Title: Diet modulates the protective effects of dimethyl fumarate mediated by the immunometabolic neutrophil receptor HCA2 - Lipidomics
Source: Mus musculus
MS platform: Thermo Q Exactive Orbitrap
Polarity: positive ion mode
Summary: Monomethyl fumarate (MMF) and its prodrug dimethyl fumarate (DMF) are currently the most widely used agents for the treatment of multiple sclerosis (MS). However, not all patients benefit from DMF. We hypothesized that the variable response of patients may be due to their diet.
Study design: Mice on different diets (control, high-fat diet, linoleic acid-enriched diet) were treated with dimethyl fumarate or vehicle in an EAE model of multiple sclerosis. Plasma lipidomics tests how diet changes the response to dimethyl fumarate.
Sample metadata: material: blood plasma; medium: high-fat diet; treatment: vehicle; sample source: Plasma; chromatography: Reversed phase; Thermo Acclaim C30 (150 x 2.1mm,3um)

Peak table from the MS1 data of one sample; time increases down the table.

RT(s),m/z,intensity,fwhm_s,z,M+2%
173,630.0764,8.5e5,13,-,-
173,979.6185,8.3e5,13,-,-
177,1139.6951,1.1e7,9,1,-
177,400.3392,6.8e6,13,1,-
177,552.3407,6.6e6,11,1,-
177,943.2558,6.0e6,22,3,-
177,745.2201,4.8e6,25,2,-
177,534.2920,4.8e6,25,1,-
177,972.9410,4.4e6,25,3,-
177,1161.6774,3.2e6,11,-,-
177,879.2136,2.9e6,11,3,-
177,945.2684,2.5e6,25,-,-
177,690.1883,2.4e6,28,-,-
177,1081.6334,2.3e6,11,-,-
177,528.3411,2.2e6,11,-,-
177,1051.1560,2.0e6,21,-,-
177,1002.9600,1.7e6,16,-,-
177,629.7423,1.7e6,21,-,-
177,659.4274,1.6e6,13,-,-
177,812.0118,1.1e6,13,-,-
177,949.5929,1.1e6,13,-,-
179,869.8797,1.1e7,23,3,-
179,884.5543,1.1e7,25,3,-
179,899.2300,1.0e7,17,3,-
179,855.8721,9.7e6,27,-,-
179,913.9051,9.2e6,22,3,-
179,928.5807,8.1e6,19,3,-
179,811.5120,7.6e6,35,-,-
179,723.2070,6.6e6,19,1,-
179,840.5286,5.9e6,35,3,-
179,734.2132,5.3e6,22,1,-
179,915.9176,4.5e6,18,-,-
179,856.2067,4.5e6,46,-,-
179,957.9311,4.3e6,28,3,-
179,712.2008,4.2e6,22,-,-
179,756.4774,4.1e6,21,-,-
179,871.2203,4.0e6,25,1,-
179,1091.6891,3.9e6,42,1,-
179,734.4644,3.7e6,39,1,-
179,767.2329,3.7e6,19,2,-
179,959.2701,3.6e6,13,3,-
179,756.2266,3.4e6,19,1,-
179,701.1943,3.3e6,25,2,-
179,797.1708,3.3e6,17,-,-
179,1002.2913,3.1e6,25,-,-
179,528.3050,3.1e6,11,-,-
179,700.9429,3.0e6,11,2,-
179,869.5592,3.0e6,21,-,-
179,827.1944,2.8e6,32,-,-
179,935.5955,2.4e6,13,-,-
179,734.7150,2.3e6,16,2,-
179,755.9756,2.3e6,16,1,-
179,871.8913,2.3e6,29,3,-
179,913.5845,2.0e6,16,2,-
179,812.1806,1.9e6,40,-,-
179,864.2060,1.8e6,22,3,-
179,835.5211,1.8e6,23,-,-
179,908.5637,1.7e6,25,-,-
179,849.5291,1.7e6,30,3,-
179,667.9244,1.6e6,16,-,-
179,678.9307,1.6e6,16,2,-
179,688.7782,1.4e6,16,-,-
182,426.3548,9.7e6,12,-,-
182,459.2452,8.3e6,24,1,-
182,855.2036,8.2e6,29,3,-
182,826.1878,7.1e6,30,3,-
182,744.9694,4.2e6,39,2,-
182,722.9566,3.1e6,25,2,-
182,856.5447,3.0e6,37,3,-
182,766.9833,2.9e6,22,2,-
182,738.4685,2.3e6,32,-,-
182,711.9503,2.2e6,18,-,-
182,805.8377,1.7e6,25,-,-
182,1251.7758,1.5e6,21,-,-
182,734.9688,1.5e6,25,-,-
185,1261.3131,8.2e6,15,2,-
185,1029.6212,5.8e6,18,1,-
185,1014.1503,4.9e6,18,-,-
185,972.6068,4.0e6,25,1,-
185,781.8277,3.7e6,33,3,-
185,1513.0093,3.6e6,12,-,-
185,878.8803,2.9e6,21,-,-
185,847.5452,2.6e6,24,-,-
185,916.2516,2.5e6,17,-,-
185,782.8304,2.1e6,29,-,-
185,1295.8034,2.0e6,27,2,-
185,1230.2661,2.0e6,24,-,-
185,890.5579,1.9e6,19,-,-
185,834.8537,1.7e6,27,3,-
185,1317.8136,1.7e6,27,2,-
185,817.5169,1.4e6,25,-,-
185,835.8576,1.2e6,21,-,-
188,870.8829,6.1e6,25,-,-
188,811.8465,5.7e6,37,1,-
188,313.2713,2.4e6,15,-,-
188,842.5400,2.4e6,34,-,-
188,1185.7357,2.2e6,33,1,-
188,791.1617,2.2e6,33,-,-
188,825.5312,2.0e6,18,2,-
188,820.1792,1.9e6,30,3,-
